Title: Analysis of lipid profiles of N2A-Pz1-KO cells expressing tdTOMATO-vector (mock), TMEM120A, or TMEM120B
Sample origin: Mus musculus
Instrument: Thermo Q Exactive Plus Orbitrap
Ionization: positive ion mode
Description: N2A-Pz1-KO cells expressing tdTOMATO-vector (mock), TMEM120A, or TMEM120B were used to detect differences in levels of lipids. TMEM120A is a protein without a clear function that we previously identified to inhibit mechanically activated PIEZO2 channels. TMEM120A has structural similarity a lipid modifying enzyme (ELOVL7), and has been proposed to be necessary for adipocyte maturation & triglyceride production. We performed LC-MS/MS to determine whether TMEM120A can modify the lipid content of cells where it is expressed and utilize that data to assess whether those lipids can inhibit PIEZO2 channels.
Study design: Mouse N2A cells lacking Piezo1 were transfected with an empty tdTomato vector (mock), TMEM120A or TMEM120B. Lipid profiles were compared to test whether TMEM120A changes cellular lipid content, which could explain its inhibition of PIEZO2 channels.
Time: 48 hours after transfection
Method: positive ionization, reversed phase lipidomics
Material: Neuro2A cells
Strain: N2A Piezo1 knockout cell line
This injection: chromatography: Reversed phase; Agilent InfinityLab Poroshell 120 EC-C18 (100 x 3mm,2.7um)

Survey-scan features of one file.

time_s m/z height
648 582.5087 7.8e5
648 449.3618 6.2e5
648 417.3359 4.2e5
648 568.4931 1.2e6
648 439.3197 1.0e6
648 466.3289 7.6e5
648 593.4417 3.8e5
648 526.4462 2.9e5
648 400.3226 2.3e5
648 247.2417 2.0e5
648 477.3934 2.0e5
649 504.4426 4.1e5
649 438.3233 2.8e5
649 464.4306 2.6e5
650 478.4462 1.3e6
650 518.4580 1.9e5
650 648.4228 1.8e5
651 368.4247 1.2e6
651 490.3264 6.7e5
651 492.4618 5.3e5
651 429.2973 4.4e5
651 434.3641 4.2e5
651 457.3299 4.1e5
651 462.3955 2.2e5
651 360.3468 2.0e5
652 297.2784 1.3e6
652 422.3834 6.8e5
652 556.3369 6.0e5
652 704.4840 3.4e5
652 571.4285 3.3e5
652 612.5039 2.7e5
652 467.3323 1.9e5
652 564.4018 1.8e5
653 682.5010 1.8e6
653 448.3627 3.5e5
653 798.6421 1.9e5
653 326.2797 1.7e5
654 225.2089 2.9e5
655 417.3676 3.4e5
655 549.4154 3.1e5
656 536.4070 3.6e5
656 554.3391 2.8e5
656 424.2818 2.5e5
656 424.3416 2.1e5
657 436.3782 6.7e5
657 211.1690 3.1e5
657 568.4779 2.9e5
657 441.3335 2.5e5
658 226.1798 3.5e5
658 527.4024 2.4e5
658 239.2245 2.0e5
658 540.3233 2.8e5
658 355.2990 2.1e5
659 692.4853 1.4e6
659 402.3210 5.7e5
659 407.2765 3.9e5
659 367.2030 2.4e5
660 417.3569 1.5e6
660 378.3573 2.5e5
660 465.3353 2.4e5
660 453.2183 2.3e5
660 504.4618 2.3e5
660 386.3987 2.1e5
660 437.3814 1.9e5
661 433.3519 2.4e5
661 506.4565 2.0e5
662 708.5166 4.7e5
662 462.4147 4.6e5
662 582.3761 4.5e5
662 455.3338 3.9e5
662 992.7448 2.5e5
663 450.3784 3.9e5
663 298.2737 3.7e5
663 360.2740 2.5e5
663 348.2802 2.0e5
663 303.2289 5.1e5
663 664.2752 3.9e5
663 524.4518 2.7e5
663 505.3894 2.3e5
663 599.1525 2.2e5
664 349.2108 4.4e5
664 576.1628 3.5e5
665 325.2109 8.9e5
665 343.2030 2.2e5
666 328.3206 6.3e5
667 300.2893 1.0e6
667 708.4803 5.1e5
667 305.2449 2.8e5
667 483.3761 1.8e5
668 283.2628 8.5e5
668 948.7185 2.9e5
669 750.5272 1.2e6
669 405.2971 5.1e5
669 400.3417 6.3e5
669 574.3838 4.5e5
669 383.3151 2.8e5
669 560.3706 2.7e5
669 444.3791 1.8e5
669 548.3706 1.8e5
670 411.3076 1.3e6
670 718.5008 7.8e5
670 459.4151 7.1e5
670 270.2424 6.7e5
670 904.6921 3.1e5
670 480.4254 2.3e5
671 406.3523 1.5e6
671 353.3044 5.0e5
671 608.3917 3.5e5
671 250.1774 3.2e5
671 266.1723 2.3e5
671 724.6054 2.0e5
671 361.3308 1.8e5
671 271.2264 1.8e5
672 655.5840 1.5e6
672 362.3623 1.3e6
672 383.2934 3.9e5
672 299.2941 3.5e5
672 702.2128 2.3e5
673 244.1904 1.4e6
673 355.2603 5.2e5
673 445.3995 2.4e5
673 460.4185 2.2e5
674 348.3466 3.3e5
674 562.3499 2.9e5
674 427.3389 4.7e5
674 622.5739 4.5e5
675 860.6658 4.2e5
676 329.3522 6.4e5
676 510.3551 6.2e5
679 405.3569 2.0e5
679 816.6398 4.7e5
680 353.2446 1.3e6
681 388.3779 8.0e5
681 600.3994 4.6e5
681 351.3227 2.9e5
681 972.4719 2.4e5
681 383.3516 2.3e5
682 746.4934 4.5e5
682 432.3679 3.5e5
682 650.4384 2.4e5
682 376.3054 2.0e5
683 734.4959 8.0e5
683 372.2926 7.3e5
683 885.3667 3.2e5
683 776.5796 3.0e5
683 302.2144 2.5e5
683 907.3489 2.4e5
683 483.3465 2.2e5
683 458.3988 2.2e5
683 756.4778 2.1e5
683 437.3232 1.9e5
683 414.3744 1.8e5
684 386.3431 1.4e6
684 391.2984 9.2e5
684 383.3626 7.3e5
684 732.5144 7.2e5
684 324.2893 6.7e5
684 329.2447 5.6e5
684 401.3732 5.3e5
684 320.2919 5.2e5
684 385.3466 4.4e5
684 450.3784 4.3e5
684 902.3937 4.3e5
684 772.5091 2.9e5
684 390.3020 2.4e5
684 417.3359 2.4e5
684 304.2606 2.1e5
684 372.3468 2.0e5
684 710.5323 1.3e6
684 772.6135 5.4e5
684 774.5634 3.1e5
684 433.3517 2.4e5
684 423.3551 2.0e5
685 332.2919 1.3e6
685 678.5059 7.5e5
685 565.3494 3.0e5
685 886.3701 2.4e5
685 381.2769 2.0e5
685 524.3942 1.8e5
686 558.3526 1.4e6
686 407.2934 8.0e5
686 560.3941 5.5e5
686 355.3679 3.3e5
686 367.3354 2.2e5
686 389.3813 2.1e5
686 406.2970 2.1e5
686 478.1775 1.8e5
687 341.3047 1.7e6
687 301.2110 1.4e6
687 402.3381 1.3e6
687 337.2708 1.0e6
687 841.5066 9.3e5
687 383.3303 9.1e5
687 461.3983 6.4e5
687 375.1562 5.5e5
687 404.3730 4.9e5
687 482.4200 4.4e5
687 337.1042 4.2e5
687 736.5480 3.6e5
687 863.4884 2.4e5
